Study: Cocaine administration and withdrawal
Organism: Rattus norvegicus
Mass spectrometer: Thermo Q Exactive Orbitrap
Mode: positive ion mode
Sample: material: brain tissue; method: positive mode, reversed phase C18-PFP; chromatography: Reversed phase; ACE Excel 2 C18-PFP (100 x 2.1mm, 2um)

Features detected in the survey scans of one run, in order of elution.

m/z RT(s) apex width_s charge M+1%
377.3 216 3.7e4 3 - -
176.1 216 3.2e4 13 - -
914.6 216 3.1e4 7 - -
862.7 216 2.9e4 3 1 56
892.2 216 3.8e4 2 1 75
796.5 216 2.8e4 5 - -
818.2 217 7.7e4 3 1 32
913.9 217 4.4e4 3 - -
268.0 217 4.2e4 4 - -
89.3 217 3.0e4 22 - -
923.5 217 2.9e4 3 - -
421.6 217 2.8e4 4 - -
817.4 217 6.6e4 3 - -
938.7 217 5.5e4 2 - -
273.2 217 4.7e4 5 - -
518.4 217 4.2e4 3 - -
352.3 218 5.4e4 2 1 18
235.1 218 4.1e4 3 - -
913.3 218 3.0e4 5 - -
251.2 218 2.9e4 6 - -
897.7 218 2.6e4 7 - -
834.7 218 8.7e4 3 - -
141.2 218 3.7e4 6 - -
394.2 218 3.7e4 3 - -
730.6 218 3.4e4 2 - -
158.2 218 3.3e4 8 - -
835.3 218 3.5e4 3 1 77
345.2 218 3.0e4 3 - -
402.0 219 8.3e4 2 - -
220.1 219 5.6e4 3 - -
909.4 219 3.8e4 3 - -
86.5 219 2.8e4 7 - -
797.4 219 2.7e4 3 1 44
95.3 219 1.0e5 2 - -
901.7 219 8.8e4 4 - -
392.8 219 7.5e4 2 - -
404.0 219 5.7e4 2 - -
460.5 219 4.9e4 2 - -
896.9 219 3.0e4 10 - -
952.3 219 2.7e4 3 - -
540.4 220 4.2e4 2 - -
384.4 220 2.9e4 5 - -
312.8 220 8.5e4 4 1 34
103.2 220 5.6e4 91 - -
913.7 220 3.3e4 3 - -
432.2 221 4.5e4 2 - -
297.2 221 2.9e4 3 - -
328.1 221 2.8e4 2 - -
416.3 221 7.0e4 2 - -
998.3 221 6.8e4 3 - -
396.1 221 6.7e4 2 1 40
476.9 221 6.4e4 2 - -
431.0 221 6.0e4 2 - -
290.0 221 5.3e4 4 - -
941.9 221 5.0e4 3 1 46
477.8 221 4.9e4 2 - -
409.1 221 4.7e4 2 - -
373.1 221 4.5e4 3 - -
941.3 221 4.3e4 5 1 43
393.4 221 4.2e4 4 - -
121.1 221 4.0e4 9 - -
190.1 221 4.0e4 4 - -
408.1 221 3.8e4 2 - -
189.3 221 3.3e4 2 - -
912.8 221 3.2e4 7 - -
321.9 221 3.1e4 2 - -
392.3 221 3.1e4 5 - -
794.2 221 3.1e4 5 - -
476.2 222 9.2e4 2 - -
429.9 222 8.8e4 2 - -
999.1 222 8.2e4 3 - -
359.1 222 7.7e4 3 - -
395.2 222 7.3e4 3 - -
394.1 222 6.3e4 3 - -
933.1 222 5.4e4 3 - -
407.1 222 4.7e4 3 - -
321.1 222 4.1e4 3 - -
363.2 222 4.0e4 3 - -
399.1 222 3.5e4 2 - -
945.4 222 3.4e4 3 - -
428.9 222 3.3e4 3 - -
374.2 222 3.0e4 2 - -
391.4 222 2.9e4 5 - -
853.2 222 2.9e4 2 - -
417.0 222 2.8e4 2 - -
557.8 222 2.7e4 2 - -
989.9 222 6.1e4 2 1 84
915.4 222 3.1e4 5 - -
482.3 222 2.9e4 2 - -
312.0 222 2.9e4 5 - -
466.5 222 2.8e4 3 - -
294.0 222 2.7e4 6 - -
424.0 223 8.5e4 2 - -
414.7 223 8.2e4 2 - -
406.2 223 7.2e4 2 - -
360.2 223 4.9e4 4 - -
345.2 223 4.6e4 2 - -
276.2 223 4.0e4 3 - -
828.4 223 3.6e4 2 - -
346.3 223 3.5e4 3 - -
890.3 223 3.2e4 6 - -
858.1 223 3.2e4 2 - -
378.0 223 9.6e4 2 1 39
377.0 223 7.6e4 2 - -
562.5 223 6.0e4 3 - -
361.2 223 5.1e4 4 - -
916.6 223 4.8e4 3 - -
425.5 223 4.6e4 4 1 43
749.4 223 3.6e4 3 - -
831.9 223 3.3e4 3 1 56
813.2 223 3.0e4 4 - -
884.6 223 2.9e4 4 - -
376.1 223 6.0e4 4 - -
917.1 223 4.6e4 4 - -
661.1 223 4.0e4 2 - -
901.1 223 3.5e4 3 - -
934.0 223 3.5e4 2 - -
333.2 223 3.4e4 4 - -
924.9 224 3.2e4 3 - -
881.4 224 3.1e4 3 1 71
250.1 224 2.9e4 4 - -
749.7 224 2.9e4 3 - -
920.1 224 2.7e4 6 1 53
871.6 224 5.7e4 4 - -
898.3 224 4.1e4 3 - -
375.2 224 3.8e4 4 - -
859.2 224 3.5e4 4 1 38
916.1 224 2.9e4 3 - -
710.7 225 7.9e4 4 - -
194.1 225 6.3e4 7 - -
584.4 225 4.9e4 4 - -
874.5 225 4.2e4 2 - -
873.7 225 3.2e4 7 1 70
887.5 225 3.2e4 5 - -
438.2 225 4.6e4 2 1 41
873.4 225 3.2e4 3 - -
314.3 225 2.7e4 5 - -
437.0 226 9.1e4 3 - -
428.3 226 5.5e4 2 - -
447.8 226 4.3e4 2 - -
216.2 226 3.5e4 12 - -
872.4 226 3.3e4 2 - -
883.3 226 2.8e4 3 - -
848.8 226 1.1e5 3 - -
849.5 226 6.7e4 3 1 37
193.2 226 5.7e4 4 - -
883.8 226 3.3e4 3 - -
848.5 227 6.0e4 4 - -
230.1 227 5.7e4 4 - -
951.9 227 3.7e4 3 - -
910.1 227 2.9e4 8 - -
903.6 227 6.2e4 3 - -
891.0 227 5.8e4 4 - -
272.0 227 3.5e4 5 - -
880.2 227 3.0e4 5 - -
910.9 227 2.9e4 5 - -
912.2 227 2.7e4 5 1 78
656.9 227 3.0e4 3 - -
906.0 227 2.8e4 4 - -
902.2 228 6.9e4 5 - -
228.0 228 5.9e4 2 - -
891.8 228 5.4e4 4 1 39
606.5 228 5.2e4 3 - -
340.2 228 4.0e4 2 - -
914.2 228 3.4e4 3 1 63
743.8 228 2.7e4 4 1 69
902.8 228 8.7e4 2 - -
896.5 228 6.9e4 3 1 70
460.2 228 5.6e4 2 - -
930.0 228 5.1e4 4 - -
469.8 228 4.7e4 2 - -
912.9 228 3.5e4 2 - -
905.3 228 3.3e4 2 - -
908.5 228 3.3e4 3 - -
904.6 228 3.2e4 3 - -
872.8 228 3.2e4 2 - -
959.6 228 3.0e4 2 - -
916.5 228 3.0e4 3 1 89
779.7 229 1.1e5 3 1 19
714.8 229 9.2e4 3 - -
458.9 229 9.0e4 2 - -
450.3 229 4.9e4 2 1 22
351.1 229 4.7e4 2 - -
899.8 229 4.7e4 6 - -
316.3 229 3.0e4 5 - -
953.4 229 2.9e4 3 - -
952.7 229 5.9e4 3 - -
170.2 229 4.6e4 46 - -
189.1 229 4.5e4 3 - -
458.6 229 4.0e4 2 - -
966.8 229 3.4e4 3 - -
998.0 229 3.2e4 3 - -
316.1 229 3.1e4 5 - -
965.6 229 2.9e4 3 - -
659.8 229 2.8e4 3 - -
206.1 229 6.8e4 3 - -
333.2 229 6.8e4 3 - -
958.7 229 4.8e4 4 - -
355.3 229 2.6e4 3 - -
966.2 230 6.0e4 3 - -
